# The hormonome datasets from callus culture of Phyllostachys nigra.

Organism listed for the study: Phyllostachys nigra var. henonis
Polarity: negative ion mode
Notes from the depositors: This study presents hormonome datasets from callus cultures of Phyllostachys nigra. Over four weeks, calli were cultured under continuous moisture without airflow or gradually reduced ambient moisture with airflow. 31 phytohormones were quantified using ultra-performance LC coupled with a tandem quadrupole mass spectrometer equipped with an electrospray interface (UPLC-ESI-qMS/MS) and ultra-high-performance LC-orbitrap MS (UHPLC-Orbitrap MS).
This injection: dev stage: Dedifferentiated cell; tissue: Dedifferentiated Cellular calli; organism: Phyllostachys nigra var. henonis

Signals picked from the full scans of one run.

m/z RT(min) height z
174.049 11.27 1.7e3 -
173.995 11.33 1.1e3 -
179.035 11.37 1.0e6 -
179.045 11.39 5.1e3 -
174.077 11.44 1.1e3 -
263.140 11.52 1.6e3 -
269.249 11.53 1.7e3 -
269.159 11.55 9.5e2 -
263.042 11.56 1.1e3 -
269.123 11.61 2.6e3 -
269.115 11.61 1.7e3 -
263.104 11.63 8.2e3 -
269.060 11.63 8.2e2 -
263.093 11.64 2.8e4 -
269.058 11.68 1.0e3 -
269.212 11.70 6.1e3 -
269.006 11.71 1.1e3 -
269.032 11.71 2.3e3 -
263.035 11.72 3.4e3 -
269.249 11.76 1.5e3 -
263.139 11.79 7.7e3 -
269.059 11.80 2.8e3 -
263.041 11.80 1.1e3 -
269.159 11.84 1.1e3 -
269.249 11.86 1.3e3 -
269.151 11.88 2.1e3 -
269.159 11.88 1.6e3 -
269.249 11.99 1.4e3 -
269.151 12.03 2.2e3 -
269.167 12.05 9.7e3 -
269.067 12.06 3.5e3 -
263.050 12.09 2.0e3 -
269.078 12.09 1.7e3 -
269.094 12.11 6.4e3 -
263.129 12.13 5.6e4 -
263.140 12.15 5.5e3 -
263.122 12.15 3.1e3 -
263.113 12.16 1.9e4 -
269.103 12.18 2.4e5 -
263.077 12.22 9.6e3 -
269.115 12.22 5.8e3 -
269.176 12.27 1.6e4 -
269.023 12.29 2.2e3 -
269.123 12.30 4.0e3 -
263.150 12.32 3.9e4 -
269.059 12.33 2.4e3 -
269.249 12.33 1.4e3 -
269.093 12.38 3.3e4 -
269.159 12.41 1.9e4 -
269.060 12.44 1.5e3 -
263.104 12.44 6.9e5 -
263.139 12.48 8.8e3 -
269.151 12.48 2.7e4 -
263.093 12.59 4.6e5 -
263.069 12.65 2.6e3 -
269.067 12.65 2.7e3 -
269.059 12.65 2.2e3 -
269.159 12.65 1.8e3 -
263.035 12.66 1.5e3 -
269.150 12.68 6.7e3 -
263.056 12.71 4.2e3 -
269.049 12.74 1.8e3 -
269.158 12.76 1.2e3 -
263.150 12.79 8.4e3 -
263.041 12.79 1.8e3 -
269.124 12.82 1.5e3 -
263.129 12.87 4.9e4 -
269.176 12.91 3.8e4 -
269.060 12.93 2.8e3 -
269.130 12.94 8.9e3 -
269.103 12.96 5.3e4 -
263.035 13.01 1.2e3 -
263.177 13.02 7.3e3 -
269.249 13.02 1.4e3 -
269.181 13.03 4.7e3 -
269.166 13.06 8.8e5 -
263.129 13.12 3.3e5 -
269.131 13.14 1.6e3 -
263.025 13.19 3.6e3 -
263.139 13.19 1.5e3 -
269.140 13.19 2.2e5 -
269.059 13.22 2.1e3 -
263.140 13.25 1.7e3 -
268.999 13.28 4.5e4 -
269.123 13.30 4.2e3 -
269.151 13.33 2.0e3 -
269.176 13.37 2.1e4 -
269.068 13.37 3.1e3 -
263.069 13.39 2.3e3 -
269.159 13.40 3.0e4 -
269.115 13.40 4.6e3 -
262.935 13.43 1.0e3 -
263.187 13.45 8.1e2 -
269.006 13.47 1.3e3 -
263.041 13.49 1.6e3 -
263.035 13.50 1.5e3 -
268.999 13.52 1.9e4 -
269.081 13.53 2.5e3 -
269.151 13.55 2.4e3 -
263.035 13.61 1.4e3 -
263.166 13.65 9.8e2 -
262.935 13.66 1.4e3 -
269.115 13.69 5.0e3 -
262.988 13.71 8.3e3 -
269.123 13.72 4.8e3 -
263.149 13.76 4.8e3 -
263.042 13.76 1.7e3 -
263.050 13.77 1.1e3 -
263.068 13.79 1.6e3 -
262.935 13.80 1.3e3 -
269.082 13.84 4.1e4 -
269.176 13.87 2.2e4 -
263.069 13.88 1.7e3 -
263.041 13.90 1.6e3 -
269.035 13.91 9.4e2 -
269.067 13.92 2.5e3 -
263.093 13.94 2.3e4 -
269.059 13.98 2.9e3 -
263.035 14.06 1.0e3 -
268.999 14.06 9.4e3 -
263.140 14.09 2.6e3 -
269.140 14.10 2.4e5 -
263.069 14.11 1.6e3 -
269.067 14.16 2.1e3 -
269.160 14.16 2.1e3 -
269.088 14.17 1.2e4 -
263.041 14.17 1.7e3 -
269.176 14.26 2.6e5 -
263.177 14.27 2.5e3 -
263.104 14.30 2.0e4 -
262.934 14.33 1.5e3 -
269.067 14.34 2.2e3 -
269.017 14.34 1.9e3 -
269.059 14.40 1.4e3 -
269.130 14.40 1.3e3 -
263.006 14.42 2.7e4 -
269.123 14.45 2.1e3 -
263.140 14.45 3.7e3 -
262.935 14.45 1.4e3 -
263.041 14.47 1.2e3 -
269.249 14.49 1.6e3 -
263.021 14.49 1.4e3 -
268.999 14.49 1.7e3 -
214.036 14.54 9.2e2 -
209.014 14.54 1.1e3 -
208.985 14.56 1.7e3 -
214.063 14.56 1.4e3 -
209.102 14.58 1.7e3 -
209.155 14.58 1.1e3 -
214.117 14.60 1.1e5 -
214.133 14.64 5.3e3 -
209.155 14.66 1.1e3 -
214.145 14.68 1.5e6 -
214.154 14.71 8.0e3 -
214.182 14.71 2.1e3 -
209.021 14.71 8.9e2 -
209.057 14.72 1.5e3 -
214.072 14.75 1.6e3 -
209.005 14.77 6.3e3 -
209.067 14.78 1.1e4 -
208.985 14.82 1.7e3 -
214.072 14.82 1.6e3 -
209.021 14.84 1.2e3 -
214.003 14.85 1.9e3 -
209.102 14.89 3.8e4 -
214.109 14.92 7.2e4 -
209.155 14.95 1.0e3 -
208.985 15.04 1.6e3 -
209.014 15.04 1.4e3 -
214.063 15.05 1.7e3 -
214.081 15.09 1.0e3 -
209.082 15.09 2.4e4 -
209.155 15.12 6.6e2 -
214.117 15.14 3.9e4 -
214.149 15.18 7.1e5 -
209.119 15.22 9.8e4 -
214.063 15.27 1.2e3 -
214.081 15.28 1.1e3 -
208.985 15.30 1.6e3 -
209.057 15.32 1.4e3 -
214.036 15.34 1.2e3 -
214.003 15.40 1.5e3 -
214.091 15.43 1.7e3 -
214.081 15.43 1.1e3 -
214.063 15.44 1.4e3 -
209.057 15.45 1.5e3 -
214.073 15.48 9.7e2 -
208.985 15.50 2.4e3 -
209.155 15.52 1.5e3 -
209.014 15.53 1.6e3 -
214.072 15.53 1.3e3 -
214.091 15.54 1.3e3 -
209.021 15.62 9.3e2 -
214.063 15.64 1.8e3 -
214.080 15.69 1.3e3 -
209.155 15.70 1.3e3 -
209.057 15.71 1.7e3 -
214.154 15.84 1.3e3 -
214.036 15.85 1.5e3 -
214.081 15.85 1.0e3 -
214.003 15.86 1.7e3 -
209.102 15.90 2.0e5 -
214.072 15.91 1.5e3 -
214.081 15.97 9.8e2 -
209.013 15.97 1.3e3 -
214.182 15.98 1.6e3 -
214.036 15.99 8.9e2 -
214.150 16.03 9.8e2 -
214.081 16.03 9.6e2 -
209.021 16.04 1.2e3 -
209.014 16.05 1.1e3 -
214.063 16.06 1.7e3 -
209.072 16.07 6.1e3 -
214.072 16.08 1.5e3 -
209.074 16.09 5.7e3 -
214.003 16.10 1.7e3 -
214.154 16.10 1.3e3 -
209.082 16.12 4.9e5 -
209.101 16.12 4.2e5 -
209.112 16.14 2.3e3 -
213.952 16.17 6.9e2 -
214.036 16.18 1.4e3 -
214.150 16.18 1.2e3 -
214.063 16.23 1.8e3 -
209.021 16.25 1.0e3 -
209.009 16.26 3.5e3 -
208.940 16.34 3.2e3 -
213.952 16.37 7.9e2 -
214.003 16.43 1.9e3 -
214.145 16.45 1.4e5 -
208.985 16.51 1.6e3 -
214.072 16.63 1.3e3 -
214.003 16.64 1.6e3 -
209.057 16.65 2.2e3 -
209.046 16.67 6.1e3 -
214.153 16.68 3.0e3 -
208.985 16.69 1.7e3 -
209.021 16.71 9.8e2 -
214.063 16.73 1.8e3 -
209.014 16.74 1.5e3 -
209.102 16.76 2.0e3 -
214.036 16.76 8.7e2 -
209.021 16.80 1.1e3 -
214.072 16.83 1.1e3 -
209.155 16.85 2.1e3 -
214.081 16.85 1.2e3 -
214.063 16.92 1.5e3 -
209.021 16.92 1.1e3 -
214.003 16.92 1.7e3 -
214.073 16.97 1.3e3 -
209.014 16.98 1.1e3 -
214.081 16.99 1.3e3 -
333.219 17.02 2.5e3 -
333.111 17.02 1.9e3 -
333.100 17.02 1.7e3 -
331.071 17.03 3.2e3 -
333.183 17.03 9.4e3 -
330.984 17.04 1.2e3 -
331.228 17.05 1.3e3 -
331.204 17.08 2.2e3 -
333.208 17.14 2.2e3 -
330.984 17.21 2.9e3 -
331.167 17.22 3.5e3 -
331.119 17.24 2.2e4 -
331.249 17.26 4.5e4 -
333.219 17.30 1.4e3 -
333.183 17.32 2.4e3 -
331.156 17.39 7.3e3 -
333.219 17.42 1.9e3 -
333.031 17.44 7.6e3 -
333.229 17.46 3.8e3 -
333.099 17.46 1.5e3 -
333.245 17.48 3.5e4 -
331.240 17.50 4.5e6 -
331.000 17.53 1.5e4 -
333.110 17.54 1.6e3 -
333.192 17.56 8.7e4 -
331.120 17.57 4.0e3 -
331.193 17.58 4.9e3 -
331.204 17.59 2.7e3 -
333.156 17.60 1.1e4 -
333.183 17.64 3.1e3 -
331.167 17.67 5.7e3 -
331.120 17.67 3.7e3 -
331.219 17.68 1.6e4 -
331.223 17.68 1.5e4 -
331.266 17.68 5.7e3 -
331.260 17.68 1.8e4 -
331.104 17.68 7.6e3 -
331.256 17.69 1.2e4 -
331.203 17.72 3.9e3 -
333.229 17.77 2.8e3 -
333.031 17.81 1.7e3 -
331.204 17.82 2.6e3 -
331.167 17.88 1.1e4 -
331.177 17.89 7.9e4 -
331.205 17.92 1.5e3 -
333.168 17.99 2.1e6 -
331.192 18.00 2.2e3 -
333.152 18.01 8.9e3 -
330.983 18.03 1.5e3 -
333.111 18.04 2.1e3 -
333.255 18.05 2.1e3 -
333.050 18.10 8.6e2 -
333.219 18.11 1.6e3 -
333.120 18.14 4.2e3 -
330.983 18.14 2.0e3 -
333.255 18.17 2.2e3 -
333.285 18.17 1.2e3 -
331.249 18.18 1.1e5 -
333.219 18.18 2.4e3 -
333.100 18.18 1.9e3 -
333.192 18.23 2.4e4 -
333.075 18.26 2.7e3 -
331.131 18.26 1.7e3 -
333.098 18.27 1.4e3 -
331.118 18.28 5.3e3 -
333.208 18.31 2.1e3 -
330.984 18.31 1.3e3 -
331.155 18.35 1.3e4 -
331.140 18.37 1.4e4 -
333.229 18.40 5.3e3 -
330.983 18.45 1.6e3 -
333.147 18.45 2.2e3 -
331.121 18.47 3.7e3 -
331.192 18.47 2.1e3 -
333.208 18.47 1.5e3 -
331.204 18.48 2.8e3 -
333.219 18.48 1.6e3 -
322.187 18.53 2.7e3 -
322.070 18.55 1.5e3 -
328.149 18.56 1.8e3 -
328.248 18.59 1.8e3 -
322.138 18.60 1.2e3 -
328.177 18.64 1.2e4 -
328.104 18.64 1.6e3 -
328.089 18.66 1.5e3 -
322.186 18.68 1.5e3 -
328.120 18.69 2.8e3 -
328.149 18.69 1.8e3 -
328.196 18.70 1.5e3 -
328.248 18.73 2.3e3 -
328.202 18.73 3.8e3 -
328.242 18.78 3.5e3 -
328.157 18.78 2.2e3 -
328.238 18.78 2.1e3 -
328.139 18.81 7.6e3 -
328.222 18.83 6.7e5 -
322.187 18.93 1.6e3 -
322.094 18.93 1.4e3 -
322.188 18.96 1.4e3 -
328.119 18.98 1.8e3 -
322.203 19.00 2.6e4 -
328.248 19.01 2.0e3 -
328.186 19.02 1.1e4 -
322.151 19.06 1.6e3 -
328.159 19.07 4.5e3 -
322.130 19.11 1.5e4 -
328.149 19.11 2.7e3 -
328.120 19.12 2.7e3 -
322.094 19.15 2.5e3 -
322.151 19.17 1.5e3 -
328.201 19.27 2.3e3 -
322.203 19.27 3.2e4 -
322.175 19.28 1.6e4 -
328.140 19.28 4.1e3 -
322.115 19.32 1.7e3 -
322.211 19.36 1.2e3 -
328.177 19.41 4.6e3 -
328.122 19.41 3.1e3 -
328.157 19.41 1.9e3 -
322.130 19.45 2.6e4 -
322.107 19.51 3.4e3 -
322.166 19.51 2.5e4 -
328.223 19.55 4.5e6 -
322.203 19.58 5.0e4 -
322.188 19.61 1.6e3 -
328.122 19.64 4.6e3 -
328.177 19.68 3.4e3 -
328.149 19.69 2.8e3 -
328.249 19.69 2.6e3 -
322.212 19.73 1.2e3 -
328.249 19.77 3.7e3 -
322.130 19.83 2.7e3 -
322.212 19.83 1.3e3 -
328.149 19.85 1.3e3 -
328.159 19.93 2.9e3 -
322.212 19.96 3.6e3 -
328.120 19.96 2.0e3 -
322.115 19.96 1.3e3 -
328.249 19.98 1.5e3 -
328.149 20.02 3.8e3 -
322.136 20.03 2.0e4 -
322.115 20.06 1.7e3 -
322.187 20.22 1.6e3 -
328.149 20.32 1.9e3 -
322.151 20.35 1.4e3 -
322.130 20.40 2.0e3 -
328.157 20.42 3.3e3 -
